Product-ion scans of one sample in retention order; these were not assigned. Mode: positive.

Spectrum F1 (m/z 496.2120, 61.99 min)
478.111 : 1000
451.166 : 999
468.035 : 577
451.107 : 276
469.040 : 170
460.102 : 142
451.079 : 135
450.023 : 111
460.332 : 77
451.363 : 72

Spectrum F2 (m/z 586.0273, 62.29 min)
541.126 : 1000
568.883 : 157
568.118 : 114
558.099 : 72
386.087 : 40
540.084 : 33
284.189 : 29
334.234 : 28
506.982 : 28
244.909 : 27

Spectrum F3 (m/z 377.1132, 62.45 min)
349.082 : 1000
331.071 : 187
321.051 : 144
303.040 : 29

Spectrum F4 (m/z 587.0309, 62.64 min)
542.128 : 1000
568.114 : 263
568.881 : 263
387.099 : 159
569.886 : 120
541.125 : 100
558.096 : 90
503.668 : 79
202.139 : 75
452.246 : 73

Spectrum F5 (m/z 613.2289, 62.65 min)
596.975 : 1000
541.124 : 245
595.980 : 206
596.140 : 180
595.406 : 177
569.177 : 132
201.103 : 102
570.994 : 70
368.076 : 55
596.407 : 50

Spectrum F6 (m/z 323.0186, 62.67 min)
304.024 : 1000
305.028 : 370
295.024 : 104
323.019 : 88
251.034 : 81
213.055 : 32
214.074 : 25
306.076 : 24
305.117 : 17
213.065 : 16

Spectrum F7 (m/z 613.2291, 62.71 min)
594.979 : 1000
201.103 : 588
595.410 : 530
568.176 : 503
595.984 : 361
595.165 : 330
505.105 : 313
595.117 : 305
585.143 : 172
413.080 : 157

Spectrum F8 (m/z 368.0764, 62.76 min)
351.069 : 1000
350.066 : 464
337.212 : 130
324.326 : 39
323.038 : 18
341.092 : 15
210.149 : 14

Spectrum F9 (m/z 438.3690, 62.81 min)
412.095 : 1000
422.114 : 808
394.315 : 535
202.050 : 234
394.082 : 147
412.071 : 137
395.067 : 105
366.087 : 103
394.140 : 85
413.085 : 80

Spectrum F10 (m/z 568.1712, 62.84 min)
369.080 : 1000
551.164 : 939
524.117 : 792
368.077 : 735
506.106 : 600
351.069 : 543
350.066 : 369
201.102 : 312
476.124 : 170
202.105 : 136

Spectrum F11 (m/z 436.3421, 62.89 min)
336.228 : 1000
337.232 : 504
226.191 : 479
417.323 : 310
209.165 : 237
418.326 : 234
210.149 : 157
227.195 : 138
210.168 : 59
391.343 : 53

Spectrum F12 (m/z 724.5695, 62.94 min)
524.117 : 1000
523.114 : 506
506.106 : 354
670.062 : 267
505.104 : 110
707.089 : 68
631.155 : 59
706.199 : 56
719.995 : 56
683.195 : 42

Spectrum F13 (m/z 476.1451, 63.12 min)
384.051 : 1000
368.076 : 642
459.098 : 383
385.056 : 130
350.066 : 124
369.084 : 117
302.105 : 83
432.091 : 60
397.986 : 60
414.079 : 55

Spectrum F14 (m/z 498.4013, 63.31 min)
391.744 : 1000
392.245 : 414
481.105 : 281
216.123 : 207
482.103 : 108
291.193 : 97
432.780 : 75
298.202 : 60
392.750 : 60
294.288 : 50

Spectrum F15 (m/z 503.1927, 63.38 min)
458.135 : 1000
485.125 : 158
395.067 : 144
265.061 : 79
485.076 : 79
486.105 : 73
237.066 : 65
411.098 : 44
486.132 : 44
475.091 : 26

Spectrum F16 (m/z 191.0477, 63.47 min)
145.990 : 1000
175.049 : 634
163.050 : 113
116.996 : 102
163.038 : 100
129.959 : 92
144.982 : 92
119.011 : 84
145.027 : 83
164.000 : 43

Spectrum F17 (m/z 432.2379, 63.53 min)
388.184 : 1000
415.082 : 125
419.091 : 96
387.180 : 90
370.174 : 35
282.105 : 32
320.919 : 31
281.102 : 29
220.049 : 24
418.090 : 20

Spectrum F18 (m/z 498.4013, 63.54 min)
391.744 : 1000
480.128 : 453
481.103 : 297
409.025 : 141
453.343 : 110
216.123 : 93
291.194 : 90
480.984 : 50
159.092 : 47
435.238 : 42

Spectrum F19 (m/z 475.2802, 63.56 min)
403.974 : 1000
394.034 : 491
402.962 : 130
402.984 : 104
466.266 : 95
233.164 : 86
395.038 : 73
457.104 : 69
385.231 : 64
409.247 : 56

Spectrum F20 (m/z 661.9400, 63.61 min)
643.492 : 1000
452.361 : 923
562.397 : 656
436.318 : 531
336.229 : 360
644.495 : 324
435.334 : 321
326.281 : 296
563.402 : 175
453.365 : 160

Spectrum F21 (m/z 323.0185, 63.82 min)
304.024 : 1000
295.024 : 272
305.028 : 246
323.019 : 205
251.034 : 192
214.074 : 27
213.066 : 20
223.039 : 20
306.076 : 17
229.061 : 14

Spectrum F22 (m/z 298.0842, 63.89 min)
289.079 : 1000
108.044 : 98
288.071 : 65
280.097 : 56
93.057 : 33
283.079 : 27
284.087 : 25
280.264 : 18
252.058 : 16
244.060 : 14

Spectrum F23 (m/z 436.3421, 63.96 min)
336.228 : 1000
226.192 : 483
337.232 : 419
417.323 : 312
209.165 : 212
418.326 : 194
210.149 : 168
227.195 : 97
210.168 : 58
335.244 : 48

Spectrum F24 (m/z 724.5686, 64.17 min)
524.117 : 1000
523.113 : 447
506.106 : 366
670.061 : 323
505.104 : 131
707.085 : 115
671.066 : 82
650.901 : 80
706.209 : 70
312.304 : 62

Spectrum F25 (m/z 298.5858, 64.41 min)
289.079 : 1000
108.044 : 96
290.082 : 68
280.097 : 57
93.057 : 43
252.057 : 16
179.047 : 16
280.875 : 16
253.165 : 15
284.088 : 13

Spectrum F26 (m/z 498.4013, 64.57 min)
480.127 : 1000
481.103 : 485
391.743 : 382
409.024 : 212
480.986 : 156
405.078 : 77
438.432 : 72
159.092 : 65
453.341 : 64
298.042 : 59

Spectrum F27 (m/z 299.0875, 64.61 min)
289.079 : 1000
108.044 : 102
290.082 : 64
93.057 : 47
284.087 : 15
280.074 : 15
252.057 : 14
179.047 : 10

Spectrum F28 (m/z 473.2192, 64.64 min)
455.211 : 1000
373.286 : 786
391.297 : 491
454.216 : 49
374.289 : 29
392.300 : 25
355.275 : 25
375.293 : 24
264.233 : 16
393.302 : 16

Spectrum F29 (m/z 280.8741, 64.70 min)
252.066 : 1000
234.055 : 300
187.953 : 186
252.879 : 166
265.020 : 139
237.055 : 137
253.069 : 128
253.864 : 91
263.238 : 89
100.073 : 88

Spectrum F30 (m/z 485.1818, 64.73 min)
440.126 : 1000
467.090 : 186
302.197 : 72
184.171 : 51
198.094 : 41
474.946 : 41
454.226 : 39
479.197 : 38
361.957 : 36
145.077 : 35

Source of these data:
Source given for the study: environmental samples
Acquired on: LTQ Orbitrap Velos Pro
Run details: microcosm type: biotic; treatment: DBNPA biocide; setting: Laurel stream; time: day 21; material: stream water; health: hydraulic fracturing impacted
Data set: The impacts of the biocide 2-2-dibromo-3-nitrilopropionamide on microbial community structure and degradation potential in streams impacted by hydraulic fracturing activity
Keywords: DBNPA, small molecule, bromine, stream water, fracking, metabolite
